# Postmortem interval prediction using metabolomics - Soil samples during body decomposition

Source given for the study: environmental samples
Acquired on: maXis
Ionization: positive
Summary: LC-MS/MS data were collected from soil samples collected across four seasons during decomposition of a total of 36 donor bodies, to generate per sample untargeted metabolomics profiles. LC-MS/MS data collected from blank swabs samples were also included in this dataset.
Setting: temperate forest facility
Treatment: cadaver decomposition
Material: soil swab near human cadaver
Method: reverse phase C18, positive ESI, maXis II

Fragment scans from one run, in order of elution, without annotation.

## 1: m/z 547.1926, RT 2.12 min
m/z 111.122   3, 233.076   21, 234.084   2, 235.127   2, 336.973   2, 337.003   3, 337.057   14, 337.103   100, 338.108   23, 349.132   2, 365.138   3, 367.143   2, 380.974   3, 545.139   3

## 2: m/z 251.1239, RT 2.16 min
m/z 101.870   4, 183.064   4, 191.074   5, 197.005   6, 215.100   6, 223.092   6, 234.087   5, 235.029   5, 247.087   3, 251.124   100

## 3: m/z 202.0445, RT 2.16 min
m/z 93.070   69, 97.064   100, 99.077   56, 139.074   51, 153.045   57, 165.089   57, 166.092   64, 183.139   74, 189.156   94

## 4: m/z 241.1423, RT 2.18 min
m/z 91.046   16, 93.073   20, 105.032   16, 113.971   22, 158.988   16, 164.082   23, 181.010   9, 181.047   10, 183.104   16, 205.124   12, 222.108   13, 223.096   11, 224.129   13, 241.143   100

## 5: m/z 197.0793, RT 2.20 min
m/z 105.029   13, 107.044   7, 125.065   16, 133.091   6, 137.064   10, 137.105   10, 151.024   13, 151.040   22, 179.029   9, 179.073   21, 180.003   7, 181.079   9, 195.047   7, 197.077   100

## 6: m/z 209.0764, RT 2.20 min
m/z 105.026   26, 143.992   20, 149.044   22, 149.063   100, 167.065   27, 184.027   26, 191.110   6, 192.992   15, 193.114   30, 195.059   16

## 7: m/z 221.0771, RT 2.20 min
m/z 85.102   12, 121.102   8, 160.994   12, 194.105   12, 221.074   100

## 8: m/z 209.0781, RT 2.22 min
m/z 105.038   7, 149.056   21, 167.015   6, 167.111   5, 178.069   5, 179.036   7, 180.911   2, 181.061   2, 193.130   6, 194.069   7, 209.078   100

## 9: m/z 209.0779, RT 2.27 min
m/z 105.037   22, 131.936   11, 149.060   56, 162.066   15, 162.137   21, 166.064   16, 174.062   11, 177.058   31, 178.061   9, 179.104   13, 190.123   11, 194.035   11, 194.062   14, 209.078   100

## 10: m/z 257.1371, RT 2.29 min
m/z 95.042   17, 133.063   60, 137.062   74, 141.094   20, 162.969   18, 165.091   100, 183.094   23, 183.111   26, 184.100   16, 203.182   17, 205.079   22, 221.112   28, 239.127   45, 245.064   17

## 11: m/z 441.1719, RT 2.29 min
m/z 98.063   3, 109.032   4, 204.074   2, 207.002   3, 221.188   3, 233.076   13, 247.089   3, 254.074   4, 259.088   5, 317.091   3, 429.124   3, 438.147   3, 439.133   6, 441.173   100

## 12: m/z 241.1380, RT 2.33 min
m/z 95.057   14, 99.048   13, 105.037   10, 127.072   8, 151.037   6, 159.079   11, 164.070   9, 177.159   9, 200.193   8, 200.955   7, 207.149   7, 223.182   9, 225.125   6, 241.141   100

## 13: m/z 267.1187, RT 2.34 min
m/z 111.071   43, 121.042   61, 149.101   51, 163.079   52, 169.084   43, 171.036   43, 187.038   50, 209.095   48, 209.116   63, 221.166   50, 226.946   44, 243.048   48, 249.122   100, 265.141   50

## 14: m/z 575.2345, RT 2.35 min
m/z 233.057   11, 233.095   9, 261.112   38, 262.103   8, 321.117   11, 333.046   9, 337.102   97, 337.315   11, 338.083   22, 338.124   12, 365.128   100, 366.099   9, 366.146   23, 367.144   16

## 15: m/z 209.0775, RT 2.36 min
m/z 97.067   6, 105.035   11, 119.084   6, 127.107   5, 149.016   10, 149.044   33, 153.010   7, 153.084   5, 165.051   4, 167.070   7, 187.004   5, 190.114   4, 191.095   5, 209.076   100

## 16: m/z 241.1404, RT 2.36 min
m/z 95.051   9, 99.044   15, 105.038   8, 159.103   8, 163.105   7, 164.077   12, 181.084   8, 187.118   9, 189.032   9, 192.999   6, 222.135   6, 223.082   6, 223.133   9, 241.138   100

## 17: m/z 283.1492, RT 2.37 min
m/z 111.122   9, 157.060   8, 163.081   8, 171.127   7, 179.046   8, 181.052   8, 225.183   8, 236.111   8, 247.238   12, 248.227   10, 265.135   18, 265.241   12, 267.064   15, 283.148   100

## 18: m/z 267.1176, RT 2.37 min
m/z 109.060   58, 160.089   44, 180.985   45, 183.103   33, 187.084   35, 187.110   39, 243.040   54, 249.066   49, 249.111   100, 250.113   93, 251.054   45, 251.114   59, 262.056   58, 265.178   39

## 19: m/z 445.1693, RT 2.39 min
m/z 85.026   20, 97.026   21, 103.041   29, 127.031   27, 163.047   21, 163.062   17, 187.060   17, 205.066   18, 233.048   33, 233.075   100, 261.107   41, 289.072   20, 307.103   68, 308.105   22

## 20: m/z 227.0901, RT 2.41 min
m/z 105.035   46, 124.087   50, 139.105   48, 148.115   41, 149.057   53, 170.046   53, 181.035   83, 181.091   64, 181.128   33, 202.973   39, 208.140   40, 209.051   28, 209.085   39, 209.126   100

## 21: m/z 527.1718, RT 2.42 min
m/z 215.119   23, 231.063   27, 266.147   23, 267.122   43, 273.134   20, 283.009   24, 283.160   22, 329.077   25, 337.095   58, 338.107   32, 357.226   24, 405.147   20, 441.084   22, 527.177   100

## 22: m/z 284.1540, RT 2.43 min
m/z 143.096   29, 154.132   21, 161.099   29, 172.060   54, 193.086   21, 195.091   19, 195.173   20, 199.101   19, 199.155   23, 209.013   19, 265.100   28, 265.143   58, 266.147   49, 284.156   100

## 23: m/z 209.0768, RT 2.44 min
m/z 149.059   34, 150.055   10, 151.035   8, 161.990   5, 177.036   13, 181.054   12, 191.102   13, 193.087   10, 209.080   100

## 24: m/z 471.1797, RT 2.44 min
m/z 107.079   3, 185.044   4, 189.052   3, 190.019   2, 220.065   2, 234.084   16, 239.089   2, 244.076   3, 259.078   7, 261.103   5, 283.148   5, 337.117   3, 441.168   3, 471.182   100

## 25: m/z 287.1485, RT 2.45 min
m/z 141.096   12, 153.124   15, 163.056   13, 163.078   49, 167.070   92, 169.078   17, 193.070   14, 193.087   22, 195.095   50, 205.102   13, 211.092   15, 213.110   100, 214.116   11, 276.052   14

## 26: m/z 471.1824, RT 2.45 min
m/z 155.075   6, 203.052   7, 209.077   8, 217.108   8, 229.064   7, 234.065   10, 234.091   18, 247.058   8, 248.979   8, 259.068   7, 261.105   10, 262.073   7, 262.125   9, 471.189   100

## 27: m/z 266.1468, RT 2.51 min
m/z 121.037   67, 134.064   68, 137.040   77, 159.074   69, 172.091   75, 175.073   57, 175.104   88, 189.076   86, 203.068   56, 205.128   78, 207.899   71, 233.115   59, 247.133   61, 249.109   100

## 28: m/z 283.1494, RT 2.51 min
m/z 83.087   4, 95.044   4, 167.066   6, 183.100   4, 195.155   4, 198.194   4, 213.167   4, 227.195   4, 247.237   9, 263.240   4, 265.135   5, 265.256   5, 281.135   11, 283.150   100

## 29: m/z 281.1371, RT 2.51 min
m/z 97.032   8, 99.048   9, 115.054   9, 139.151   8, 155.177   8, 161.133   7, 181.052   8, 199.141   7, 213.189   13, 247.238   11, 265.127   14, 265.236   7, 268.080   8, 281.135   100

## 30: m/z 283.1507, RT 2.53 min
m/z 107.087   5, 125.092   7, 141.087   5, 171.134   6, 193.140   5, 197.108   6, 199.170   5, 215.023   5, 247.237   7, 265.132   11, 265.250   12, 266.253   11, 281.136   13, 283.153   100

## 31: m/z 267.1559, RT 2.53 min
m/z 165.118   21, 183.095   16, 189.128   13, 212.077   16, 215.112   12, 222.009   12, 231.103   15, 237.031   14, 248.084   13, 249.109   23, 249.184   13, 251.101   16, 265.145   18, 267.154   100

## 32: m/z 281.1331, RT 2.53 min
m/z 91.053   9, 97.086   11, 109.090   11, 115.070   10, 139.115   9, 167.147   9, 170.067   9, 179.104   20, 241.121   10, 265.143   8, 265.189   12, 265.228   8, 279.229   8, 281.133   100

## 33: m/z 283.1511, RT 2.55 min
m/z 95.076   5, 109.067   5, 122.112   4, 127.033   5, 137.133   5, 143.108   8, 171.139   8, 215.014   6, 225.113   4, 265.128   6, 265.230   5, 265.255   11, 281.129   14, 283.153   100

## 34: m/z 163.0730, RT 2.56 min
m/z 105.010   27, 105.032   100, 131.041   27

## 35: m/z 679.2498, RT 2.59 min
m/z 181.041   1, 213.036   2, 337.104   52, 338.103   9, 339.111   2, 339.147   2, 365.020   3, 365.134   100, 366.024   1, 366.054   2, 366.142   19, 367.148   3, 469.254   1, 654.421   2

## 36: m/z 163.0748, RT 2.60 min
m/z 105.034   60, 111.022   12, 142.993   17, 163.072   100

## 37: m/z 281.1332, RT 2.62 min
m/z 112.084   10, 175.012   11, 203.112   13, 211.037   13, 221.113   12, 223.247   10, 231.055   17, 249.012   10, 249.057   21, 250.061   11, 263.119   11, 265.072   11, 265.140   18, 281.131   100

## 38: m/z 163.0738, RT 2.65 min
m/z 105.032   100, 106.042   95

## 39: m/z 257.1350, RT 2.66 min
m/z 77.055   5, 105.033   7, 111.047   4, 158.989   6, 163.074   7, 166.093   4, 205.086   7, 235.054   5, 239.100   4, 239.135   4, 241.104   5, 249.270   5, 253.035   4, 257.137   100

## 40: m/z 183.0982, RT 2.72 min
m/z 97.972   19, 107.091   18, 123.045   14, 159.956   24, 164.117   24, 165.087   14, 167.078   13, 183.100   100

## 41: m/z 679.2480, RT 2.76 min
m/z 173.025   1, 211.104   1, 275.062   2, 337.105   54, 338.097   8, 339.108   2, 363.052   1, 365.042   4, 365.134   100, 366.043   2, 366.139   21, 367.133   4, 368.172   1, 519.140   1

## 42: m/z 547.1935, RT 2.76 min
m/z 233.076   11, 234.088   4, 249.078   3, 261.120   3, 281.127   2, 307.101   3, 323.125   3, 336.958   3, 337.007   3, 337.103   100, 338.061   7, 338.101   14, 365.113   2, 545.170   3

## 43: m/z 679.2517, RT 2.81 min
m/z 207.766   2, 215.062   2, 337.103   56, 338.108   11, 351.176   2, 364.893   2, 365.024   2, 365.134   100, 366.137   29, 367.137   5, 367.183   4, 419.189   2, 514.141   2, 676.222   2

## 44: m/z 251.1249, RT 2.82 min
m/z 85.065   100, 118.927   55, 126.062   71, 153.046   53, 160.015   48, 163.076   47, 167.071   56, 179.178   86, 189.093   77, 195.076   58, 199.134   62, 205.089   74, 233.142   69, 235.090   61

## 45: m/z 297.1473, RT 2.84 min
m/z 134.073   24, 141.121   24, 200.112   25, 205.042   23, 211.074   45, 223.058   43, 237.089   84, 257.244   76, 261.136   65, 263.164   25, 275.078   31, 279.140   100, 279.208   24, 280.143   34

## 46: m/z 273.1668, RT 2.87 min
m/z 125.037   14, 155.065   16, 178.103   14, 197.123   8, 226.143   8, 230.999   8, 236.160   15, 237.153   9, 239.120   8, 245.209   4, 250.023   7, 255.118   17, 271.171   10, 273.169   100

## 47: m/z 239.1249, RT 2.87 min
m/z 95.089   44, 97.082   18, 105.022   27, 118.094   23, 132.012   19, 163.074   100, 163.104   12, 163.144   10, 164.083   16, 165.089   13, 171.018   18, 179.097   23, 205.082   24, 239.124   51

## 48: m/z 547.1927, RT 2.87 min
m/z 133.076   4, 177.110   3, 181.027   3, 202.106   3, 207.089   3, 217.061   3, 233.077   20, 283.161   3, 337.017   4, 337.100   100, 338.111   16, 339.088   3, 365.114   4, 545.156   3

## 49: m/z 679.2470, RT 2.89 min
m/z 249.101   2, 267.148   2, 271.151   2, 337.103   47, 338.116   9, 339.102   3, 343.120   2, 351.180   2, 363.151   2, 365.033   4, 365.133   100, 366.133   18, 367.145   11, 367.224   2

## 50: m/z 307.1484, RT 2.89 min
m/z 125.057   12, 158.053   9, 163.052   12, 191.145   8, 195.052   8, 195.139   9, 197.003   9, 223.129   12, 233.082   13, 257.077   18, 257.100   12, 283.013   9, 305.125   24, 307.149   100

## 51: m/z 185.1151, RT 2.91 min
m/z 127.071   12, 139.109   9, 159.095   8, 167.110   7, 185.113   100

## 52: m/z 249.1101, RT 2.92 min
m/z 99.045   77, 101.057   51, 159.081   59, 169.124   57, 171.082   55, 188.077   46, 191.079   61, 191.148   47, 203.067   63, 216.022   69, 227.090   54, 232.045   69, 233.092   100, 237.137   74

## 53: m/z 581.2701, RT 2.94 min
m/z 249.147   1, 265.141   2, 267.155   100, 268.113   3, 268.160   14, 269.157   3, 337.103   10, 338.106   4, 365.123   1

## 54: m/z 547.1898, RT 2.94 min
m/z 169.083   5, 181.047   6, 193.115   5, 207.055   6, 218.037   5, 233.080   19, 239.064   7, 267.151   14, 306.162   5, 336.996   6, 337.105   100, 338.105   15, 371.242   5, 545.193   18

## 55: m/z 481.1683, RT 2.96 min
m/z 123.050   12, 137.055   7, 181.049   100, 182.037   13, 182.057   11, 199.064   14, 207.068   9, 237.103   8, 259.060   8, 267.156   17, 283.105   10, 343.101   12, 344.133   9, 348.061   8

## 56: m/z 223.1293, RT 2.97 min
m/z 127.071   5, 143.111   5, 155.037   4, 157.932   4, 162.038   4, 163.116   4, 172.998   3, 196.993   4, 203.009   6, 205.118   6, 217.071   5, 223.129   100

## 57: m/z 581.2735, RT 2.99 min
m/z 203.077   3, 265.141   9, 267.157   100, 268.157   24, 317.066   10, 336.994   4, 337.070   8, 337.105   15, 338.096   6, 365.132   4, 578.186   5, 578.233   12, 579.164   4, 579.215   9

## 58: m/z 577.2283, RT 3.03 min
m/z 190.106   7, 233.054   5, 233.080   7, 261.109   35, 263.105   8, 265.143   12, 267.163   9, 275.013   6, 291.125   6, 337.105   65, 338.100   24, 365.136   87, 366.137   17, 577.224   100

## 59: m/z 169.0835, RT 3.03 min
m/z 107.086   14, 110.110   16, 123.078   19, 124.070   12, 141.034   12, 169.082   100

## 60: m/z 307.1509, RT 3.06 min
m/z 117.055   7, 127.039   9, 140.923   7, 157.008   8, 160.075   11, 166.055   9, 183.101   7, 214.079   9, 221.098   8, 251.107   9, 259.076   10, 305.096   9, 305.136   48, 307.155   100
